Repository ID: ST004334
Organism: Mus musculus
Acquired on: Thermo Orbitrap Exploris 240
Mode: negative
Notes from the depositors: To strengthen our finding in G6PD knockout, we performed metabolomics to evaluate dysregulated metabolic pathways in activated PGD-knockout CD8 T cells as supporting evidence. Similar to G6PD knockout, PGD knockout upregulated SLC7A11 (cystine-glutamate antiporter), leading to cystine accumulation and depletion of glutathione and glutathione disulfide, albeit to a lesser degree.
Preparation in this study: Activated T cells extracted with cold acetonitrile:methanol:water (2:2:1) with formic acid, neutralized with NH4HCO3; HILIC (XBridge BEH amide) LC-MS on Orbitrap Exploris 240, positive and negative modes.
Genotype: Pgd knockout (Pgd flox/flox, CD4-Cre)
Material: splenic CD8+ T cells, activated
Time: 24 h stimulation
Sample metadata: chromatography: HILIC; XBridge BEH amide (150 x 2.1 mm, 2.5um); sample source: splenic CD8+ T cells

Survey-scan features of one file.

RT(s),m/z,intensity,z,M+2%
158,436.647,3.7e4,-,-
158,205.834,3.6e4,-,-
158,438.645,3.5e4,-,-
159,166.041,7.0e5,-,-
159,254.882,1.7e5,-,-
159,252.884,1.5e5,-,-
159,289.102,1.2e5,-,-
159,235.954,1.2e5,-,-
159,285.752,1.1e5,-,-
159,150.009,8.8e4,-,-
159,252.114,6.1e4,-,-
159,315.254,5.8e4,-,-
159,314.110,4.0e4,-,-
161,135.045,3.7e5,-,-
161,144.046,1.5e5,-,-
161,358.991,4.1e4,-,-
162,241.039,1.9e5,-,-
162,188.075,1.2e5,-,-
162,304.681,7.6e4,-,-
162,349.103,7.1e4,2,-
162,329.650,5.6e4,-,-
162,336.899,5.5e4,-,-
162,302.683,5.3e4,-,-
162,489.213,5.3e4,-,-
162,439.999,5.1e4,-,-
162,225.113,4.3e4,-,-
162,377.002,4.2e4,-,-
162,76.970,4.3e5,-,-
162,641.211,4.1e5,1,-
162,208.106,2.2e5,-,-
162,321.100,1.6e5,2,-
162,392.088,1.5e5,-,-
162,432.311,9.2e4,1,-
162,249.023,8.9e4,-,-
162,283.093,8.4e4,2,-
162,429.191,8.2e4,-,-
162,563.234,8.0e4,1,-
162,306.679,5.6e4,-,-
162,403.324,4.9e4,-,-
162,481.077,4.8e4,-,-
163,299.027,5.3e5,-,-
163,380.031,2.8e5,1,-
163,181.087,1.0e5,-,-
163,300.026,7.4e4,-,-
163,301.024,6.2e4,-,-
163,398.960,4.5e4,-,-
163,396.962,3.6e4,-,-
164,333.593,7.4e5,-,-
164,129.092,3.2e5,-,-
164,334.090,1.2e5,2,-
164,474.134,8.6e4,-,-
164,201.067,6.4e4,-,-
164,296.082,6.1e4,-,-
164,316.098,4.4e4,-,-
164,433.331,3.6e4,-,-
165,667.191,4.7e5,1,6
165,445.186,9.5e4,-,-
165,154.947,4.6e4,-,-
165,287.223,3.6e4,-,-
166,234.358,7.6e5,3,-
166,267.091,3.5e5,1,-
166,329.094,2.2e5,1,-
166,204.067,1.7e5,-,-
166,351.032,1.2e5,-,-
166,194.869,1.1e5,-,-
166,705.090,1.1e5,-,-
166,196.867,9.5e4,-,-
166,263.628,8.0e4,-,-
166,579.391,7.1e4,-,-
166,377.232,6.3e4,-,-
166,391.031,5.5e4,-,-
166,456.030,4.3e4,-,-
166,235.024,4.3e4,-,-
166,353.538,4.2e4,-,-
166,661.169,4.2e4,-,-
166,379.247,3.9e4,-,-
166,107.934,3.8e4,-,-
167,229.135,7.5e5,1,-
167,174.059,5.8e5,1,-
167,746.514,4.1e5,1,-
167,722.514,3.4e5,1,-
167,615.232,2.5e5,1,-
167,233.093,2.3e5,-,-
167,748.530,2.1e5,1,-
167,788.525,1.7e5,-,-
167,256.870,1.4e5,-,-
167,254.872,1.4e5,-,-
167,772.530,1.3e5,-,-
167,750.546,1.0e5,-,-
167,883.536,9.9e4,-,-
167,200.075,9.8e4,-,-
167,774.546,8.9e4,-,-
167,133.042,8.8e4,-,-
167,105.936,8.0e4,-,-
167,810.530,6.0e4,-,-
167,654.303,6.0e4,-,-
167,417.154,4.3e4,-,-
168,75.009,7.4e5,-,-
168,255.114,2.3e5,-,-
168,324.432,1.9e5,3,-
168,353.232,1.5e5,-,-
168,767.545,1.0e5,-,-
168,171.103,8.6e4,-,-
168,91.055,7.4e4,-,-
168,185.118,5.0e4,-,-
168,267.748,4.9e4,-,-
168,203.082,3.9e4,-,-
169,279.081,4.9e5,-,-
169,101.061,4.2e5,-,-
169,487.151,3.1e5,2,-
169,339.093,2.6e5,3,-
169,84.009,1.8e5,-,-
169,174.056,1.8e5,-,-
169,294.653,1.2e5,-,-
169,404.164,1.2e5,-,-
169,203.558,1.1e5,-,-
169,397.448,9.6e4,-,-
169,117.035,9.4e4,-,-
169,469.143,9.1e4,-,-
169,379.142,8.8e4,-,-
169,312.291,8.4e4,-,-
169,508.122,8.2e4,-,-
169,117.056,7.4e4,-,-
169,236.093,7.3e4,-,-
169,329.234,7.2e4,-,-
169,302.985,7.1e4,-,-
169,208.011,6.4e4,-,-
169,274.071,6.2e4,-,-
169,272.124,6.2e4,-,-
169,465.144,5.5e4,-,-
169,407.631,5.2e4,-,-
169,236.039,5.1e4,-,-
169,435.797,4.9e4,3,-
169,173.118,4.1e4,-,-
169,305.097,3.8e4,-,-
169,187.134,3.4e4,-,-
169,169.087,3.3e4,-,-
170,509.146,5.8e5,2,-
170,342.095,5.0e5,2,-
170,85.029,3.9e5,-,-
170,485.282,2.8e5,1,-
170,448.306,2.6e5,1,-
170,225.008,2.4e5,-,-
170,86.025,2.3e5,-,-
170,178.051,2.1e5,-,-
170,193.070,1.5e5,-,-
170,500.140,1.5e5,2,-
170,452.278,1.3e5,-,-
170,604.327,1.3e5,1,-
170,242.176,1.3e5,-,-
170,450.460,1.1e5,3,-
170,596.678,1.1e5,2,-
170,436.283,9.4e4,-,-
170,167.020,9.4e4,-,-
170,547.283,9.0e4,-,-
170,478.294,8.6e4,-,-
170,311.223,8.0e4,-,-
170,285.207,7.9e4,-,-
170,464.314,7.3e4,-,-
170,632.359,6.9e4,-,-
170,357.060,6.8e4,-,-
170,630.343,6.7e4,-,-
170,238.108,6.4e4,-,-
170,483.251,4.8e4,-,-
170,296.296,4.7e4,-,-
170,158.082,4.5e4,-,-
170,74.025,4.4e4,-,-
170,284.260,4.2e4,-,-
170,433.235,3.9e4,-,-
171,214.833,7.5e5,-,-
171,582.342,6.5e5,1,-
171,212.835,6.5e5,-,-
171,554.347,3.6e5,1,-
171,582.378,3.5e5,1,-
171,480.309,2.8e5,1,-
171,570.342,2.7e5,1,-
171,792.539,2.1e5,1,-
171,409.235,2.0e5,1,-
171,202.079,1.9e5,-,-
171,598.373,1.9e5,-,-
171,738.509,1.9e5,1,-
171,435.251,1.8e5,1,-
171,866.556,1.4e5,-,-
171,580.362,1.3e5,-,-
171,437.266,1.2e5,-,-
171,840.577,1.1e5,1,-
171,540.331,8.8e4,-,-
171,763.562,8.8e4,1,-
171,840.541,8.4e4,-,-
171,676.196,8.3e4,2,-
171,568.362,8.1e4,-,-
171,596.358,7.0e4,-,-
171,457.235,6.8e4,-,-
171,892.572,6.6e4,-,-
171,155.874,6.1e4,-,-
171,918.587,4.0e4,-,-
171,530.302,4.0e4,-,-
171,761.546,3.7e4,-,-
172,842.556,5.4e5,1,26
172,868.572,3.4e5,1,-
172,870.588,2.1e5,1,19
172,818.556,1.8e5,1,-
172,197.808,8.5e4,-,-
172,856.572,8.5e4,1,-
172,195.811,7.3e4,-,-
172,894.587,7.3e4,1,-
172,866.592,6.0e4,1,-
172,816.577,4.5e4,-,-
172,882.587,4.4e4,-,-
172,199.805,3.7e4,-,-
173,100.986,1.3e5,-,-
173,166.984,7.2e4,-,-
173,896.604,4.2e4,1,-
173,219.175,3.4e4,-,-
173,828.577,3.3e4,-,-
174,212.835,7.5e5,-,-
174,218.828,4.6e4,-,-
174,269.746,3.4e4,-,-
175,216.830,3.0e5,-,-
175,766.541,2.3e5,-,-
175,136.863,4.7e4,-,-
176,224.804,4.9e4,-,-
178,136.863,6.0e4,-,-
179,806.556,4.7e4,-,-
180,589.162,4.4e4,-,-
181,248.973,2.3e5,-,-
181,108.996,2.0e5,-,-
181,372.102,7.7e4,-,-
181,308.111,6.5e4,-,-
181,86.000,3.4e4,-,-
182,127.897,3.1e5,-,-
182,307.103,6.7e4,-,-
183,342.095,5.0e5,2,-
183,91.022,3.6e5,-,-
183,279.081,2.8e5,-,-
183,227.693,1.3e5,-,-
183,818.593,6.0e4,1,-
183,558.334,5.5e4,-,-
183,307.127,3.6e4,-,-
183,795.557,3.4e4,-,-
184,530.302,9.1e4,1,32
184,816.533,7.5e4,1,-
184,315.058,7.4e4,-,-
184,562.142,7.4e4,1,38
184,307.124,7.0e4,-,-
184,615.232,4.4e4,-,-
184,685.201,4.6e5,1,6
184,227.691,1.1e5,-,-
184,365.069,6.5e4,-,-
184,278.995,4.0e4,-,-
184,347.080,4.0e4,-,-
185,342.075,7.1e4,-,-
185,71.012,5.3e4,-,-
185,868.607,4.2e4,-,-
186,76.959,4.0e4,-,-
188,351.101,1.8e5,1,-
189,119.947,8.1e4,-,-
189,99.006,5.5e4,-,-
190,146.966,2.8e5,-,-
190,119.035,5.7e4,-,-
191,223.798,4.6e5,-,-
194,221.801,3.3e5,-,-
194,136.863,1.3e5,-,-
196,89.024,7.3e5,-,-
196,132.868,6.1e5,-,-
197,820.572,2.6e5,1,18
197,846.588,7.5e4,1,29
198,134.865,5.3e5,-,-
198,227.694,8.2e4,-,-
198,794.553,7.8e4,-,-
198,353.042,6.1e4,-,-
198,766.523,3.6e4,-,-
199,526.165,3.9e5,1,-
199,375.029,5.3e4,-,-
200,87.009,6.4e5,-,-
200,448.306,3.4e4,-,-
201,86.000,1.6e5,-,-
201,121.041,3.4e4,-,-
202,163.897,3.6e4,-,-
203,81.046,3.8e5,1,-
203,158.082,4.5e4,-,-
203,241.073,3.7e4,-,-
204,171.832,3.4e5,1,19
204,178.051,2.5e5,1,-
204,172.830,8.5e4,-,-
204,174.839,4.3e4,-,-
204,297.135,3.8e4,-,-
206,129.056,7.4e5,-,-
206,169.834,7.0e5,-,-
206,134.895,5.7e5,-,-
206,167.837,4.9e5,-,-
206,92.928,4.3e5,-,-
206,94.925,2.8e5,-,-
206,170.833,1.9e5,-,-
206,168.836,1.1e5,-,-
206,216.781,7.2e4,-,-
206,214.783,6.4e4,-,-
206,194.906,6.0e4,-,-
206,135.895,5.4e4,-,-
206,212.786,4.4e4,-,-
206,172.842,4.1e4,-,-
206,174.829,3.6e4,-,-
207,227.202,6.5e5,-,-
207,136.892,1.7e5,-,-
207,150.887,3.9e4,-,-
209,142.917,3.1e5,-,-
210,136.863,2.5e5,-,-
212,134.895,5.2e5,-,-
213,116.929,7.0e4,-,-
214,213.784,3.7e5,-,-
214,112.986,3.2e5,-,-
214,119.017,2.5e5,-,-
214,215.782,2.5e5,-,-
214,253.218,6.2e4,1,-
214,217.779,6.0e4,-,-
214,182.810,5.9e4,-,-
215,176.817,5.0e5,-,-
215,142.917,4.6e5,-,-
215,241.218,2.8e5,1,-
215,169.850,2.0e5,-,-
215,211.786,1.8e5,-,-
215,257.734,1.5e5,-,-
215,259.731,1.4e5,-,-
215,167.852,1.3e5,-,-
215,136.878,8.6e4,-,-
215,267.748,6.7e4,-,-
215,160.843,6.2e4,-,-
215,171.848,4.8e4,-,-
215,255.736,4.7e4,-,-
215,353.033,4.7e4,-,-
215,269.746,4.3e4,-,-
215,303.681,4.2e4,-,-
215,218.896,3.6e4,-,-
215,301.683,3.4e4,-,-
216,87.009,6.3e5,-,-
216,180.813,4.4e5,-,-
216,140.919,4.4e5,-,-
216,222.765,2.4e5,-,-
216,224.763,1.9e5,-,-
216,138.875,9.6e4,-,-
216,220.767,8.8e4,-,-
216,370.277,7.6e4,1,-
216,261.729,4.5e4,-,-
216,226.761,3.4e4,-,-
218,169.834,4.5e5,-,-
218,176.021,1.3e5,2,-
218,342.246,1.2e5,1,-
218,182.825,9.0e4,-,-
218,184.823,4.0e4,-,-
219,387.037,4.5e5,1,99
219,254.882,1.4e5,-,-
219,252.884,1.3e5,-,-
219,74.962,6.2e4,-,-
219,174.059,5.6e4,-,-
220,98.967,7.5e5,-,-
220,208.935,3.2e5,-,-
222,192.067,4.7e5,-,-
222,92.928,3.7e5,-,-
222,312.909,1.5e5,1,41
222,155.002,1.0e5,-,-
222,355.053,1.0e5,-,-
222,279.081,6.5e4,-,-
222,311.912,3.3e4,-,-
224,169.834,6.1e5,-,-
224,167.837,4.1e5,-,-
224,134.895,3.7e5,-,-
224,210.932,1.4e5,-,-
224,411.007,1.3e5,1,36
224,447.078,7.9e4,1,34
224,250.982,6.4e4,-,-
224,286.912,4.4e4,-,-
224,336.899,4.1e4,1,-
224,332.916,3.6e4,-,-
225,152.884,4.1e4,-,-
225,276.932,4.1e4,-,-
225,353.036,4.0e4,-,-
226,221.801,3.3e5,-,-
227,248.974,7.0e5,1,-
227,462.114,8.1e4,1,32
227,434.083,4.9e4,1,35
229,132.868,7.5e5,-,-
229,86.000,2.1e5,-,-
229,346.870,3.8e4,-,-
230,343.088,5.8e5,-,-
230,345.085,2.1e5,-,-
230,116.004,3.4e4,-,-
231,293.176,3.5e5,1,-
231,213.186,1.6e5,1,-
231,128.999,7.1e4,-,-
231,329.153,6.8e4,1,28
231,165.021,5.9e4,-,-
233,139.897,9.1e4,-,-
233,330.919,8.8e4,1,-
233,157.872,5.3e4,-,-
233,130.996,4.8e4,-,-
233,265.148,3.6e4,-,-
234,172.991,8.5e4,-,-
235,130.931,4.8e5,-,-
235,158.061,4.3e5,1,-
235,118.005,2.4e5,-,-
